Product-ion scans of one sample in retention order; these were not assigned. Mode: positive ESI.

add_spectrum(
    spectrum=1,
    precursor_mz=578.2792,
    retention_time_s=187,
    m_z=[578.282, 213.134, 229.149, 110.072, 465.752, 323.181, 435.343, 193.041, 357.259, 324.723, 149.062, 330.119, 376.199, 398.206, 120.096, 382.199, 102.054, 161.098],
    rel=[999, 309, 292, 289, 237, 227, 207, 205, 199, 188, 186, 186, 186, 186, 183, 183, 180, 177]
)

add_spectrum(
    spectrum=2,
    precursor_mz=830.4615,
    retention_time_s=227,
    m_z=[830.461, 399.225, 512.305, 328.185, 329.190, 626.345, 202.080, 300.150, 582.333, 414.235, 213.160, 371.229, 713.382, 185.130, 400.223, 714.377, 312.190, 413.239],
    rel=[999, 832, 655, 544, 462, 462, 452, 398, 337, 323, 295, 290, 290, 283, 278, 259, 257, 240]
)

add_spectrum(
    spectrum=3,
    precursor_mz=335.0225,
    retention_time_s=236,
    m_z=[255.064, 201.074, 141.068, 199.074, 225.956, 98.983, 120.082, 119.062, 120.048, 181.055, 183.045, 129.066, 242.111, 118.059, 228.035, 94.071, 202.118, 234.078],
    rel=[999, 201, 185, 169, 162, 160, 158, 149, 149, 149, 149, 146, 142, 140, 140, 137, 135, 135]
)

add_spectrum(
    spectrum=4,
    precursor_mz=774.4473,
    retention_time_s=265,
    m_z=[480.276, 498.287, 462.265, 481.282, 516.301, 482.278, 499.291, 463.270, 126.022, 483.282, 517.302, 337.249],
    rel=[999, 272, 260, 256, 87, 81, 65, 64, 63, 54, 50, 45]
)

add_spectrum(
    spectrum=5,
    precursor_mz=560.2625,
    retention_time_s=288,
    m_z=[560.262, 554.246, 452.247, 199.145, 209.127, 198.092, 315.660, 512.237, 516.197, 527.337, 110.072, 120.105, 161.093, 524.240, 558.218, 140.069, 427.202, 139.067],
    rel=[999, 196, 147, 142, 142, 140, 140, 140, 138, 136, 134, 132, 132, 132, 128, 127, 125, 123]
)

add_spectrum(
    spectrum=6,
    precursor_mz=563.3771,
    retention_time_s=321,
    m_z=[563.375, 120.083, 154.062, 257.271, 429.843, 341.207, 313.066, 176.114, 513.276, 115.997, 411.320, 256.128, 325.181, 544.313, 123.086, 166.061, 203.100, 242.129],
    rel=[999, 127, 119, 119, 119, 117, 116, 114, 114, 109, 106, 105, 103, 103, 97, 93, 93, 90]
)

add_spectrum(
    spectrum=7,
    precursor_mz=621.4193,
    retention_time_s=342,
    m_z=[621.415, 103.063, 227.183, 416.225, 169.139, 117.090, 147.117, 340.254, 174.901, 411.159, 128.067, 147.999, 235.113, 273.221, 189.128, 190.091, 247.220, 271.069],
    rel=[999, 211, 174, 162, 153, 151, 151, 148, 146, 146, 144, 141, 141, 141, 139, 139, 134, 134]
)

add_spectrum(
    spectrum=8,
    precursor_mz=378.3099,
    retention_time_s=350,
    m_z=[305.293, 332.306, 306.297, 304.275, 95.061, 178.030, 108.070, 121.083, 213.892, 280.121, 319.105, 176.062, 205.051, 257.118, 177.121, 248.214, 308.307, 122.069],
    rel=[999, 543, 380, 141, 127, 123, 118, 110, 110, 110, 110, 108, 108, 108, 107, 107, 105, 103]
)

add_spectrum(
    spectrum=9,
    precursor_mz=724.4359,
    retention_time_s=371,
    m_z=[437.192, 438.201, 292.258, 508.997, 310.271, 371.103, 655.374, 138.065, 217.130, 499.334, 335.157, 85.028, 215.132, 403.200, 360.662, 662.968, 138.938, 453.177],
    rel=[999, 261, 231, 182, 173, 156, 156, 145, 137, 137, 135, 133, 133, 133, 128, 128, 126, 124]
)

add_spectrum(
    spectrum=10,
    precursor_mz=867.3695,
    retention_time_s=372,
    m_z=[453.167, 454.167, 455.170, 147.052, 247.141, 437.190],
    rel=[999, 222, 173, 43, 43, 42]
)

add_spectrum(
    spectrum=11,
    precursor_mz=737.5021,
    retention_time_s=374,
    m_z=[737.499, 437.192, 318.301, 319.308, 175.124, 200.859, 284.201, 301.307, 222.960, 290.103, 417.251, 147.071, 417.004, 334.913, 404.107, 145.058, 282.271, 712.898],
    rel=[999, 399, 247, 238, 184, 159, 154, 154, 149, 147, 147, 142, 142, 137, 137, 135, 135, 135]
)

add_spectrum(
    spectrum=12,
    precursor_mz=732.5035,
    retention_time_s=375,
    m_z=[318.299, 319.303, 300.289, 437.193, 282.275, 117.094, 438.198, 215.143, 319.371, 234.178, 607.005, 117.104, 165.030, 319.343, 255.085, 301.290, 644.378, 179.052],
    rel=[999, 218, 147, 141, 128, 100, 96, 95, 88, 85, 84, 82, 81, 81, 78, 78, 78, 77]
)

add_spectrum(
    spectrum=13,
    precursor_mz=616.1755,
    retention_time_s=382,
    m_z=[616.176, 557.165, 558.151, 457.230, 104.105, 614.185, 173.131, 354.042, 559.169, 458.240, 258.104, 272.010, 380.216, 145.104, 251.101, 307.119, 259.006, 461.685],
    rel=[999, 266, 224, 159, 149, 109, 98, 96, 95, 92, 89, 89, 89, 85, 85, 84, 82, 82]
)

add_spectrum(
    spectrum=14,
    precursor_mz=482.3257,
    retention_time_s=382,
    m_z=[184.074, 185.074, 86.095, 125.001, 323.968, 172.086, 322.806, 204.113, 422.944, 110.099, 299.260, 307.281, 350.661, 157.064, 166.061, 245.124, 308.287, 158.017],
    rel=[999, 189, 135, 134, 127, 120, 114, 112, 109, 107, 95, 94, 94, 92, 92, 92, 92, 90]
)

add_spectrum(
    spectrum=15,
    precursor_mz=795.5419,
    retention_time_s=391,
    m_z=[795.541, 557.007, 135.006, 342.048, 561.332, 370.242, 789.413, 184.063, 309.051, 241.085, 672.151, 367.013, 173.120, 589.748, 648.345, 650.300, 792.418, 215.140],
    rel=[999, 199, 164, 164, 160, 145, 145, 143, 143, 138, 129, 122, 120, 120, 120, 120, 120, 117]
)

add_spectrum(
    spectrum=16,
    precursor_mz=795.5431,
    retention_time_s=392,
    m_z=[795.539, 110.078, 115.967, 363.128, 487.273, 566.170, 120.076, 641.354, 283.019, 249.108, 593.055, 775.485, 346.956, 504.301, 237.150, 530.761, 701.217, 449.293],
    rel=[999, 188, 138, 122, 112, 110, 106, 105, 103, 99, 99, 99, 98, 98, 94, 94, 94, 92]
)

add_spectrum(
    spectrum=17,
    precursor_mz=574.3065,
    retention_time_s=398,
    m_z=[313.272, 314.276, 155.010, 99.115, 371.161, 315.272, 239.233, 337.213, 447.188, 255.231, 402.307, 257.246, 164.008, 240.252, 269.155, 97.099, 104.102, 109.097],
    rel=[999, 367, 246, 126, 106, 104, 100, 95, 88, 85, 78, 77, 74, 74, 74, 72, 71, 71]
)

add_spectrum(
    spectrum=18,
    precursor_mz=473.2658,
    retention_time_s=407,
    m_z=[433.231, 313.274, 415.216, 434.230, 415.244, 176.988, 104.109, 194.999, 443.309, 306.099, 429.228, 313.865, 85.028, 146.032, 414.233, 349.271, 353.265, 409.251],
    rel=[999, 262, 160, 130, 108, 103, 97, 97, 97, 94, 89, 88, 86, 86, 86, 85, 85, 85]
)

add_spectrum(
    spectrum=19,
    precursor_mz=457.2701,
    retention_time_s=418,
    m_z=[417.237, 176.992, 399.229, 418.239, 284.293, 291.265, 337.275, 127.016, 145.999, 339.172, 388.097, 433.198, 258.254, 452.234, 140.067, 364.976, 338.272, 415.499],
    rel=[999, 222, 211, 118, 95, 85, 64, 62, 61, 58, 56, 55, 54, 53, 52, 51, 50, 50]
)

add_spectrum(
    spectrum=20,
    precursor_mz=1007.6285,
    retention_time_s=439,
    m_z=[341.306, 482.322, 524.369, 342.302, 483.324, 526.299, 184.072, 548.297, 187.083, 464.312, 391.780, 482.424, 486.295, 508.245, 484.323, 504.305, 526.357, 304.147],
    rel=[999, 663, 403, 385, 246, 240, 190, 149, 143, 143, 139, 139, 139, 139, 127, 123, 123, 115]
)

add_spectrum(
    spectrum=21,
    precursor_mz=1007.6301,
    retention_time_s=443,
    m_z=[482.324, 483.326, 341.305, 524.375, 464.314, 525.372, 184.073, 465.314, 526.312, 342.311, 484.326, 216.063, 504.306],
    rel=[999, 308, 291, 187, 186, 130, 120, 98, 87, 78, 52, 50, 42]
)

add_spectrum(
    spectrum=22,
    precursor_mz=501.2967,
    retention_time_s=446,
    m_z=[461.263, 443.253, 341.304, 462.266, 195.001, 164.013, 110.107, 146.001, 381.287, 438.135, 495.241, 444.254, 183.040, 477.253, 447.261, 197.840, 299.324, 427.050],
    rel=[999, 315, 178, 151, 95, 65, 59, 56, 49, 49, 49, 47, 44, 44, 43, 42, 42, 42]
)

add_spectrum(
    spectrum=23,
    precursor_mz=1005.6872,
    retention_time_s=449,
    m_z=[524.370, 525.376, 546.355, 526.376, 547.354],
    rel=[999, 301, 155, 58, 48]
)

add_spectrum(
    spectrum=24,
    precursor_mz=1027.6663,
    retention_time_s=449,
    m_z=[546.351, 547.356, 524.371, 550.372, 548.358, 756.581, 562.311, 547.446, 104.106, 489.276, 475.801, 184.086, 365.291, 416.951, 510.223, 543.370, 546.469, 305.925],
    rel=[999, 540, 256, 230, 153, 121, 119, 117, 113, 108, 103, 94, 94, 94, 94, 94, 90, 85]
)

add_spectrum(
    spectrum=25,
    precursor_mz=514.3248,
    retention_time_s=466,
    m_z=[341.302, 471.284, 184.066, 256.264, 342.304, 89.008, 117.994, 267.262, 272.911, 459.249, 150.003, 192.141, 247.047, 314.139, 372.940, 475.279, 183.056, 340.282],
    rel=[999, 228, 209, 187, 178, 170, 154, 154, 149, 144, 142, 139, 139, 135, 135, 132, 130, 130]
)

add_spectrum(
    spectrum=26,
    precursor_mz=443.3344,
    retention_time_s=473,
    m_z=[443.334, 329.245, 105.070, 266.283, 95.013, 169.051, 314.277, 325.218, 203.066, 197.041, 180.997, 329.274, 368.364, 294.068, 184.071, 363.300, 233.182, 315.159],
    rel=[999, 154, 125, 122, 110, 110, 108, 106, 102, 100, 98, 96, 96, 95, 87, 83, 81, 79]
)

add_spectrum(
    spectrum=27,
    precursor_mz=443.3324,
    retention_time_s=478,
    m_z=[443.332, 243.949, 83.045, 128.031, 313.273, 314.278, 127.025, 109.099, 367.250, 386.341, 175.111, 176.989, 137.095, 155.013, 160.073, 315.278, 345.255, 135.115],
    rel=[999, 135, 123, 123, 122, 122, 120, 116, 108, 108, 106, 99, 97, 95, 95, 95, 95, 89]
)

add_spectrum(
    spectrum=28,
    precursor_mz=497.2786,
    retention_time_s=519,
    m_z=[497.276, 140.068, 184.072, 441.215, 281.113, 215.135, 156.963, 268.223, 379.209, 164.936, 443.219, 381.327, 61.967, 177.118, 495.049, 181.029, 253.156, 413.868],
    rel=[999, 349, 322, 245, 149, 140, 135, 133, 133, 130, 130, 126, 124, 124, 124, 122, 122, 122]
)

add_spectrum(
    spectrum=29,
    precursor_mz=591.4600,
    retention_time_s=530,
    m_z=[591.457, 184.077, 293.209, 322.242, 321.243, 294.209, 170.081, 125.006, 104.064, 104.109, 589.129, 589.469, 159.046, 587.685, 207.761, 314.926, 554.708, 444.335],
    rel=[999, 289, 221, 155, 135, 132, 111, 109, 103, 103, 98, 93, 92, 92, 89, 89, 89, 86]
)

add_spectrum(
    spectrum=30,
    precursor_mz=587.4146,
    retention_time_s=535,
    m_z=[587.416, 585.399, 252.963, 452.395, 389.309, 458.274, 584.318, 284.265, 279.177, 499.953, 540.284, 349.939, 190.999, 543.347, 242.278, 421.222, 157.087, 470.379],
    rel=[999, 161, 145, 140, 122, 112, 112, 110, 104, 104, 104, 100, 96, 96, 94, 94, 92, 92]
)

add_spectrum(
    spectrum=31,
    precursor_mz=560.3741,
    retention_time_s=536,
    m_z=[517.323, 256.264, 397.369, 335.122, 368.738, 201.170, 120.974, 363.311, 517.393, 252.038, 411.301, 86.096, 531.399, 135.002, 307.105, 466.254, 201.111, 520.250],
    rel=[999, 584, 584, 500, 465, 443, 422, 415, 408, 401, 373, 366, 366, 345, 338, 338, 331, 324]
)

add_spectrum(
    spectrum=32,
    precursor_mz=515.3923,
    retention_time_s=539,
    m_z=[515.390, 337.253, 143.085, 479.328, 110.067, 513.380, 184.074, 239.175, 184.887, 422.290, 461.463, 232.129, 409.154, 181.095, 403.005, 489.131, 372.204, 143.021],
    rel=[999, 125, 120, 114, 112, 106, 104, 104, 103, 103, 103, 97, 95, 93, 93, 93, 91, 89]
)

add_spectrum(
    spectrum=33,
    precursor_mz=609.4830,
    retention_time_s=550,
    m_z=[327.227, 184.076, 423.380, 328.227, 550.261, 155.010, 606.543, 437.186, 104.107, 111.113, 607.555, 529.406, 329.252, 475.151, 423.275, 423.455, 536.267, 283.134],
    rel=[999, 501, 347, 281, 238, 197, 174, 150, 123, 121, 121, 119, 117, 117, 115, 113, 111, 109]
)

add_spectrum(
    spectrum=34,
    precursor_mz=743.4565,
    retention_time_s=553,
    m_z=[383.223, 384.227, 385.219, 184.073, 383.289, 603.583, 543.338, 605.536, 113.091, 339.085, 193.049, 303.188, 337.268, 120.963, 135.115],
    rel=[999, 193, 108, 73, 64, 52, 50, 50, 46, 44, 44, 44, 43, 42, 42]
)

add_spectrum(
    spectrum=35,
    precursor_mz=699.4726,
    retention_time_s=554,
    m_z=[184.073, 699.471, 186.122, 119.100, 117.094, 357.186, 547.641, 248.136, 535.254, 575.488, 447.794, 215.140, 552.625, 343.185, 567.074, 157.129, 373.305, 437.194],
    rel=[999, 247, 185, 121, 117, 112, 112, 105, 105, 105, 103, 102, 100, 99, 99, 97, 97, 94]
)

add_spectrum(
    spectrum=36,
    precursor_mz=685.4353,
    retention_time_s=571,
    m_z=[685.435, 497.275, 670.766, 103.079, 217.120, 131.029, 213.226, 391.346, 109.100, 285.238, 86.094, 270.278, 300.283, 248.948, 402.351, 545.383, 608.386, 175.134],
    rel=[999, 100, 81, 76, 75, 69, 67, 67, 65, 65, 64, 64, 64, 63, 63, 63, 63, 60]
)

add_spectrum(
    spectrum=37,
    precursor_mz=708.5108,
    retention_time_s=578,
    m_z=[184.074, 663.449, 551.329, 607.391, 609.380, 495.262, 608.397, 705.504, 184.887, 217.195, 242.291, 113.036, 439.259, 552.323, 664.445, 185.079, 291.228, 131.026],
    rel=[999, 387, 219, 205, 176, 151, 150, 140, 126, 126, 126, 114, 108, 108, 103, 102, 102, 97]
)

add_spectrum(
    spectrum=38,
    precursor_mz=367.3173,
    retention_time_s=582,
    m_z=[324.326, 184.193, 86.059, 338.357, 185.079, 157.096, 349.314, 183.188, 121.105, 367.319, 223.094, 251.129, 81.068, 353.903, 267.260, 309.138, 328.275, 291.133],
    rel=[999, 370, 351, 312, 307, 293, 279, 259, 255, 250, 245, 207, 202, 202, 183, 183, 178, 163]
)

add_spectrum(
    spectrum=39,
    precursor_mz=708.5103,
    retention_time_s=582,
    m_z=[607.387, 367.317, 663.450, 551.324, 552.329, 184.073, 608.392, 664.455, 495.264, 708.513, 185.075, 609.397, 108.085, 259.934, 496.261, 514.718, 425.256, 497.276],
    rel=[999, 873, 736, 576, 386, 343, 306, 278, 236, 191, 155, 153, 135, 130, 123, 120, 110, 107]
)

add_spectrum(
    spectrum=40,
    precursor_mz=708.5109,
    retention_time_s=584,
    m_z=[607.391, 663.450, 551.326, 495.265, 184.073, 367.319, 552.331, 608.391, 664.460, 664.567, 686.467, 185.075, 438.113, 708.518, 496.273, 609.395, 706.472, 184.104],
    rel=[999, 726, 498, 411, 354, 270, 231, 224, 188, 151, 150, 125, 125, 122, 108, 101, 99, 97]
)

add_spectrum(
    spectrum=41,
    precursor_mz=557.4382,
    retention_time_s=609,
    m_z=[557.438, 192.117, 81.939, 346.927, 513.299, 222.999, 462.489, 228.945, 341.189, 519.130, 554.358, 391.339, 479.516, 415.330, 256.978, 494.925, 157.000, 284.815],
    rel=[999, 117, 115, 114, 109, 100, 98, 95, 93, 92, 92, 90, 83, 81, 80, 80, 76, 76]
)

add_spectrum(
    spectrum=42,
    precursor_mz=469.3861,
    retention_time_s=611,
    m_z=[469.387, 354.132, 392.406, 292.104, 132.984, 140.959, 155.938, 169.025, 452.802, 107.093, 184.887, 253.200, 98.983, 347.023, 310.213, 341.300, 299.978, 467.328],
    rel=[999, 113, 93, 86, 79, 79, 77, 77, 76, 74, 67, 65, 64, 64, 62, 61, 58, 57]
)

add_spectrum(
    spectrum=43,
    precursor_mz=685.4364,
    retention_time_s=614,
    m_z=[685.435, 281.280, 269.831, 189.125, 423.263, 120.079, 388.744, 552.182, 607.408, 683.378, 502.378, 568.368, 203.137, 553.327, 201.921, 221.124, 483.346, 273.162],
    rel=[999, 101, 96, 88, 88, 85, 83, 81, 79, 77, 74, 74, 71, 71, 70, 70, 68, 67]
)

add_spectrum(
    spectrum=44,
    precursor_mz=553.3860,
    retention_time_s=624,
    m_z=[553.387, 551.628, 550.630, 217.063, 111.039, 551.467, 551.697, 338.309, 87.002, 137.132, 283.254, 530.207, 550.715, 424.093, 191.175, 177.121, 551.372, 285.930],
    rel=[999, 259, 200, 162, 153, 150, 150, 148, 146, 146, 141, 141, 141, 134, 129, 125, 125, 118]
)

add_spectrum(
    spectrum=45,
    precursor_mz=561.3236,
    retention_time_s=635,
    m_z=[561.324, 559.519, 559.374, 282.274, 559.591, 325.314, 244.840, 546.391, 361.259, 104.999, 183.062, 310.318, 394.100, 514.998, 176.059, 502.351, 327.337, 350.899],
    rel=[999, 717, 690, 233, 199, 136, 119, 118, 116, 108, 106, 106, 102, 100, 99, 99, 95, 95]
)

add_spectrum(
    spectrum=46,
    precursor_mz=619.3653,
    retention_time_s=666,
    m_z=[619.368, 604.463, 313.173, 617.385, 430.940, 512.213, 138.107, 396.894, 400.753, 312.035, 499.871, 573.153, 615.393, 554.917, 250.257, 366.111, 542.586, 555.399],
    rel=[999, 473, 304, 246, 243, 237, 227, 209, 181, 175, 169, 169, 169, 166, 163, 163, 163, 163]
)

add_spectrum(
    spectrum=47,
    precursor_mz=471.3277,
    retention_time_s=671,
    m_z=[471.323, 468.530, 286.811, 134.024, 420.367, 134.996, 460.894, 275.106, 176.061, 469.389, 172.114, 263.271, 182.151, 254.114, 267.081, 427.258, 343.222, 184.889],
    rel=[999, 148, 146, 140, 136, 122, 122, 120, 112, 104, 100, 93, 91, 89, 87, 79, 77, 75]
)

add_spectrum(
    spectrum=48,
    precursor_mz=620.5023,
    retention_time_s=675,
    m_z=[620.501, 604.468, 605.475, 617.905, 202.122, 606.476, 387.319, 242.894, 440.393, 618.389, 216.135, 320.987, 119.998, 187.162, 573.363, 184.979, 217.141, 346.253],
    rel=[999, 261, 261, 121, 117, 100, 80, 77, 75, 74, 73, 73, 71, 71, 71, 70, 70, 70]
)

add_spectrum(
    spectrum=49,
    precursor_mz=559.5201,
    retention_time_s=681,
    m_z=[559.515, 226.950, 158.964, 277.175, 216.929, 544.512, 352.794, 200.948, 215.033, 483.731, 485.345, 275.115, 380.143, 356.076, 421.242, 303.368, 258.933, 284.293],
    rel=[999, 222, 184, 120, 116, 109, 107, 105, 98, 98, 98, 97, 93, 91, 91, 89, 80, 80]
)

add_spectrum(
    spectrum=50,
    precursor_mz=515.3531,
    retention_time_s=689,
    m_z=[515.356, 176.065, 469.318, 228.106, 513.361, 349.150, 311.186, 381.803, 222.975, 449.307, 190.014, 321.977, 399.794, 194.022, 415.794, 195.000, 216.928, 351.263],
    rel=[999, 287, 262, 172, 158, 142, 138, 138, 131, 129, 127, 127, 122, 118, 115, 113, 113, 113]
)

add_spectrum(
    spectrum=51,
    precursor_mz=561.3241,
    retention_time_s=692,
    m_z=[559.516, 559.379, 561.326, 558.150, 110.032, 338.976, 90.980, 459.335, 85.989, 158.966, 458.279, 558.479, 201.108, 173.099, 242.929, 202.118, 408.315, 320.944],
    rel=[999, 993, 767, 162, 160, 130, 126, 124, 122, 118, 118, 118, 116, 114, 114, 112, 112, 108]
)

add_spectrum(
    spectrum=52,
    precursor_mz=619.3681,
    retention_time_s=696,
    m_z=[619.361, 218.919, 604.469, 605.483, 176.067, 226.954, 367.056, 247.211, 162.054, 459.250, 298.863, 575.332, 193.082, 617.384, 393.411, 416.830, 571.719, 550.988],
    rel=[999, 192, 158, 156, 143, 141, 139, 127, 118, 116, 114, 114, 112, 112, 110, 110, 108, 105]
)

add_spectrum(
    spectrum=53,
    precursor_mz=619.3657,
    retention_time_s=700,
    m_z=[619.363, 216.923, 226.949, 219.139, 481.328, 602.461, 336.166, 419.203, 271.243, 103.985, 288.936, 90.972, 196.862, 340.250, 475.294, 549.159, 372.902, 557.355],
    rel=[999, 193, 193, 183, 163, 148, 146, 143, 141, 139, 139, 136, 129, 129, 126, 124, 121, 121]
)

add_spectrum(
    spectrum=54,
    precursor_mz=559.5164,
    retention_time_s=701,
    m_z=[559.516, 226.952, 264.265, 160.038, 515.314, 90.974, 226.917, 320.656, 107.969, 265.288, 162.033, 185.889, 193.196, 512.508, 298.022, 283.281, 281.174, 516.335],
    rel=[999, 272, 185, 162, 149, 144, 140, 139, 132, 128, 123, 114, 114, 110, 108, 107, 105, 105]
)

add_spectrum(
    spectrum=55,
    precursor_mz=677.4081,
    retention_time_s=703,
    m_z=[677.406, 216.922, 175.027, 210.051, 645.530, 193.101, 429.366, 177.124, 661.466, 291.232, 227.954, 148.985, 174.990, 581.034, 87.045, 271.119, 494.134, 638.740],
    rel=[999, 329, 213, 205, 194, 185, 183, 180, 177, 174, 169, 166, 166, 163, 160, 158, 158, 158]
)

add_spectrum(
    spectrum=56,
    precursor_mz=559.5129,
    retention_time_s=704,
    m_z=[559.514, 457.267, 438.895, 343.778, 210.042, 532.346, 426.129, 557.483, 288.128, 132.981, 134.081, 185.888, 265.268, 309.320, 135.006, 475.518, 90.975, 216.911],
    rel=[999, 166, 164, 153, 141, 141, 130, 130, 126, 124, 119, 119, 119, 119, 115, 115, 113, 113]
)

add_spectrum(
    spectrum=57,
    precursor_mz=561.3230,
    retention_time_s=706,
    m_z=[559.513, 561.323, 559.377, 515.313, 282.276, 134.018, 264.268, 168.989, 559.615, 493.109, 516.322, 227.024, 305.209, 540.497, 507.264, 369.153, 409.315, 328.841],
    rel=[999, 939, 471, 213, 202, 177, 171, 159, 157, 153, 153, 137, 137, 137, 135, 132, 132, 130]
)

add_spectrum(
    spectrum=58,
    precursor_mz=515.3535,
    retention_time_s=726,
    m_z=[515.350, 176.077, 469.311, 328.234, 174.942, 369.232, 125.058, 241.100, 457.379, 175.036, 186.905, 428.265, 189.160, 513.366, 228.220, 286.992, 216.916, 240.924],
    rel=[999, 310, 228, 189, 186, 186, 168, 160, 160, 155, 155, 155, 153, 150, 137, 137, 132, 132]
)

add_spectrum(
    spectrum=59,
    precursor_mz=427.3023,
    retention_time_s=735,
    m_z=[427.303, 425.276, 176.067, 95.083, 126.140, 164.905, 81.049, 289.061, 226.952, 230.980, 145.099, 321.304, 251.117, 165.104, 283.254, 311.303, 376.350, 424.335],
    rel=[999, 231, 227, 170, 168, 158, 156, 154, 151, 142, 137, 132, 130, 128, 128, 123, 118, 118]
)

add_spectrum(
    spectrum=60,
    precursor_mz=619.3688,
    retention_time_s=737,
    m_z=[619.369, 617.466, 515.338, 231.135, 176.067, 301.809, 613.007, 356.144, 361.869, 175.130, 254.027, 460.317, 414.108, 615.583, 244.844, 343.253, 183.086, 281.001],
    rel=[999, 188, 135, 119, 115, 115, 112, 110, 110, 108, 108, 108, 106, 106, 105, 105, 103, 101]
)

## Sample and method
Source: Mus musculus
Mass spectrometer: maXis
Genotype: germ free
Method: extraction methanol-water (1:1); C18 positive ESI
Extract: methanol-water (1:1)
Health: healthy
Sex: female
Dataset: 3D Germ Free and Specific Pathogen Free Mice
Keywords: mouse
